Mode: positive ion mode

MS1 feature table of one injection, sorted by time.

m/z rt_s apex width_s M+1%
599.501 489 6.0e3 14 45
714.507 489 5.8e3 3 28
848.538 489 5.4e3 8 28
449.288 489 4.2e4 61 22
818.594 489 9.2e3 6 -
764.541 489 8.3e3 4 26
247.244 489 8.1e3 3 23
261.130 489 7.0e3 39 -
713.442 489 6.1e3 35 -
846.533 489 5.0e3 21 -
433.271 489 1.6e4 12 23
651.564 489 9.1e3 3 44
136.021 490 6.5e3 170 -
220.026 490 5.0e3 10 -
719.629 491 6.2e3 4 -
425.214 491 7.9e3 56 -
365.301 491 7.8e3 3 18
512.502 491 4.8e3 5 36
590.451 492 5.1e3 4 35
708.490 492 6.5e3 8 -
788.613 492 2.9e4 14 -
383.203 492 1.1e4 19 -
310.311 493 2.9e4 4 19
768.568 493 1.2e4 3 -
351.288 493 4.9e3 2 -
354.285 493 8.0e3 30 -
236.070 493 6.1e3 3 -
284.295 494 3.6e4 4 -
451.317 494 1.6e4 3 25
494.566 494 9.7e3 3 41
702.559 494 5.7e3 6 -
279.096 494 1.7e4 4 -
744.560 494 1.3e4 11 -
767.568 494 7.0e3 9 -
473.265 495 1.5e4 6 -
665.468 496 5.2e3 7 -
359.240 497 7.2e3 54 -
428.335 497 4.8e3 15 -
336.325 497 9.3e3 3 -
538.342 497 5.7e3 24 -
472.359 497 4.9e3 16 -
450.287 498 6.9e3 6 -
406.267 499 6.0e3 19 -
735.569 499 8.4e3 2 -
217.104 500 7.2e3 21 -
166.105 500 5.6e3 22 -
372.292 501 1.0e4 4 24
149.082 501 4.9e3 51 -
728.567 502 7.2e3 3 -
341.304 502 1.7e4 3 21
312.092 502 5.9e3 4 -
735.570 502 7.1e3 19 -
633.151 503 5.2e3 2 64
166.106 504 5.4e3 3 -
522.597 506 1.1e4 4 39
166.101 507 5.5e3 3 -
663.452 507 1.2e4 12 -
708.499 507 8.0e3 10 -
685.432 508 5.4e3 12 -
688.534 509 1.6e4 4 48
693.487 509 8.4e3 4 36
644.508 510 1.8e4 4 36
649.461 510 1.4e4 4 36
209.202 510 2.2e4 1 -
284.296 510 2.0e4 2 21
504.353 510 5.7e3 2 -
280.095 510 5.1e3 10 -
236.073 511 7.2e3 6 -
220.026 511 5.0e3 7 -
832.578 511 4.9e3 12 -
561.412 511 2.6e4 4 34
605.438 511 2.3e4 3 35
600.483 511 1.9e4 4 35
517.385 511 1.8e4 4 28
556.456 511 1.6e4 4 32
184.073 511 1.2e4 16 -
512.430 511 5.6e3 4 37
279.092 512 1.2e4 24 -
236.070 512 6.4e3 9 -
473.360 512 5.4e3 3 32
229.139 512 8.1e3 26 -
494.318 512 5.0e3 14 21
149.023 515 1.0e4 4 -
413.473 515 8.5e3 2 -
393.296 516 1.6e4 3 21
166.104 517 5.8e3 15 -
236.070 517 5.2e3 3 -
217.104 518 5.5e3 23 -
550.628 519 7.5e3 5 46
261.130 519 5.9e3 12 -
220.023 519 5.8e3 12 -
733.551 520 9.0e3 5 -
234.040 520 2.0e4 151 -
459.300 520 6.6e3 3 30
229.142 522 6.8e3 5 -
321.315 525 6.5e3 3 22
220.026 525 5.1e3 5 -
537.344 526 6.4e3 3 -
166.105 530 5.1e3 7 -
312.326 530 9.3e3 4 24
166.104 532 5.1e3 2 -
560.500 533 1.4e4 6 37
520.509 533 3.7e4 7 35
136.024 534 4.9e3 3 -
220.026 535 4.8e3 4 -
261.130 536 4.8e3 9 -
140.999 540 7.3e3 1 -
316.930 540 7.3e3 2 -
167.992 540 6.5e3 1 -
166.104 541 4.9e3 12 -
220.026 543 4.9e3 3 19
229.142 544 4.9e3 4 -
220.023 547 4.8e3 4 -
220.023 554 5.0e3 7 -
405.263 555 5.7e3 3 -
532.382 557 5.0e3 6 -
149.931 558 1.6e4 72 -
147.931 559 1.6e4 73 -
220.026 559 4.8e3 5 -
229.142 560 5.7e3 7 -
429.373 567 9.6e3 4 35
229.139 570 6.1e3 5 -
304.303 570 4.2e4 3 -
284.297 570 2.1e4 2 -
209.203 570 2.1e4 2 -
332.333 570 1.4e4 2 -
338.347 570 1.1e4 2 -
312.327 570 9.3e3 2 -
310.312 570 8.4e3 2 -
280.098 570 8.3e3 2 -
167.992 570 5.8e3 2 -
261.130 571 7.5e3 6 -
581.363 571 5.1e3 47 -
136.023 571 5.0e3 3 -
149.082 571 4.8e3 77 -
125.084 571 2.2e4 140 -
279.092 571 7.8e3 23 -
532.384 571 5.9e3 11 -
531.406 573 1.8e4 3 -
553.388 573 3.8e4 3 27
532.399 573 8.0e3 2 -
220.026 574 5.3e3 4 -
236.073 574 4.9e3 7 -
123.092 574 1.2e4 145 -
532.389 574 6.5e3 4 -
109.076 576 5.6e3 171 -
229.139 577 7.9e3 6 -
261.130 577 7.6e3 26 -
166.104 577 6.4e3 34 -
279.092 578 7.1e3 13 -
236.070 581 4.8e3 7 -
429.370 584 6.4e3 6 32
405.265 584 6.7e3 3 -
229.139 586 6.2e3 3 -
279.096 591 5.8e3 2 -
220.023 592 4.8e3 10 14
166.107 596 4.8e3 3 -
209.200 600 1.7e4 2 -
332.333 600 1.5e4 2 -
338.345 600 1.2e4 3 -
312.326 600 9.0e3 2 -
316.928 600 6.1e3 3 -
402.228 600 6.0e3 2 -
236.070 601 5.4e3 4 -
810.593 601 5.2e3 44 39
581.363 601 5.1e3 18 39
780.546 601 5.0e3 10 -
220.023 602 5.2e3 3 -
166.104 602 5.6e3 34 -
279.092 603 6.5e3 11 -
532.382 603 5.3e3 27 35
220.026 604 5.5e3 26 -
236.070 605 4.8e3 3 -
279.092 605 6.3e3 6 -
229.139 607 7.4e3 20 -
558.483 608 1.1e4 5 37
518.494 608 1.0e4 4 -
279.092 614 6.1e3 7 -
261.130 614 8.2e3 21 -
229.139 615 7.7e3 3 -
236.070 623 5.7e3 16 -
236.073 623 5.4e3 4 -
229.142 624 7.6e3 10 -
279.096 627 6.3e3 3 -
141.000 630 1.1e4 2 -
310.310 630 5.1e3 2 -
111.092 631 1.3e4 5 -
150.103 631 5.8e3 15 -
166.105 631 8.3e3 13 -
97.076 631 8.3e3 5 -
102.128 633 2.3e4 6 8
234.040 634 7.3e3 4 -
185.114 634 1.0e4 4 9
301.074 634 7.2e3 3 -
326.876 634 5.5e3 3 -
254.138 634 5.2e3 3 -
413.266 635 4.1e4 3 -
147.106 635 3.6e4 2 -
106.059 635 2.7e4 1 -
359.240 635 1.8e4 3 -
